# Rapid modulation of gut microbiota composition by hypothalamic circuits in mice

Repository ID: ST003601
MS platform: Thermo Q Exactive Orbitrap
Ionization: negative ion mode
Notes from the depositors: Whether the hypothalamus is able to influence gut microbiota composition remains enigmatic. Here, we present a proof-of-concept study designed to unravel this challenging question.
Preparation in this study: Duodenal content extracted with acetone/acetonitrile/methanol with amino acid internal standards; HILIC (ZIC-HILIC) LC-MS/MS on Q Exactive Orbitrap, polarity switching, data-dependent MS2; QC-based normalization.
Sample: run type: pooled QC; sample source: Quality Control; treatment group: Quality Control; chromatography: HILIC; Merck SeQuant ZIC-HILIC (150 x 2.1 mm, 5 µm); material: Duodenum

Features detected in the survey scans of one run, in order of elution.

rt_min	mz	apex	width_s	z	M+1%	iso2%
31.75	107.037	6.4e4	20	-	-	-
31.75	195.052	3.5e4	19	-	-	-
31.75	246.927	2.5e4	33	-	-	-
31.75	145.063	2.1e4	39	-	-	-
31.75	123.936	2.1e4	39	-	-	-
31.75	73.030	1.5e4	13	-	-	-
31.80	137.000	6.3e4	29	-	-	-
31.80	99.927	3.3e4	20	-	-	-
31.80	177.914	2.6e4	75	-	-	-
31.80	133.997	2.5e4	65	-	-	-
31.85	119.987	3.3e4	71	-	-	-
31.85	168.031	2.6e4	39	-	-	-
31.85	183.017	2.5e4	26	-	-	-
31.85	193.816	2.5e4	52	-	-	-
31.85	147.971	2.2e4	58	-	-	-
31.85	142.012	2.0e4	29	-	-	-
31.91	112.983	5.8e4	13	-	-	-
31.91	164.892	2.1e4	36	-	-	-
31.96	91.991	4.9e4	42	-	-	-
31.96	130.994	1.7e4	29	-	-	-
31.96	142.898	1.4e4	29	-	-	-
32.02	182.983	3.4e5	13	-	-	-
32.02	382.131	2.4e4	26	-	-	-
32.02	143.036	1.8e4	26	-	-	-
32.07	127.053	2.4e4	23	-	-	-
32.12	125.930	3.5e5	178	-	-	-
32.12	126.021	9.7e4	203	-	-	-
32.12	229.020	2.9e4	32	-	-	-
32.12	213.000	2.1e4	23	-	-	-
32.12	82.030	1.8e4	29	-	-	-
32.18	66.010	4.4e5	55	-	-	-
32.18	204.974	2.7e4	16	-	-	-
32.18	194.083	2.4e4	23	-	-	-
32.18	146.022	2.1e4	23	-	-	-
32.18	132.988	2.0e4	26	-	-	-
32.23	91.001	5.8e5	36	-	-	-
32.23	91.028	1.7e5	23	-	-	-
32.23	119.950	4.6e4	39	-	-	-
32.23	174.965	2.7e4	36	-	-	-
32.23	178.844	2.2e4	26	-	-	-
32.23	160.016	1.8e4	29	-	-	-
32.23	329.923	1.8e4	23	-	-	-
32.29	137.000	6.2e4	29	-	-	-
32.34	157.052	2.2e4	32	-	-	-
32.39	222.896	3.7e4	23	-	-	-
32.39	84.029	3.2e4	45	-	-	-
32.45	247.892	2.5e4	32	-	-	-
32.50	112.982	6.1e4	26	-	-	-
32.50	98.908	2.7e4	29	-	-	-
32.50	299.919	2.2e4	36	-	-	-
32.50	121.953	1.9e4	39	-	-	-
32.56	83.026	4.7e5	39	-	-	-
32.56	182.971	3.4e4	23	-	-	-
32.56	191.108	3.3e4	104	-	-	-
32.56	115.041	3.2e4	36	-	-	-
32.61	195.052	2.8e4	13	-	-	-
32.61	221.002	2.6e4	68	-	-	-
32.66	179.047	1.5e4	23	-	-	-
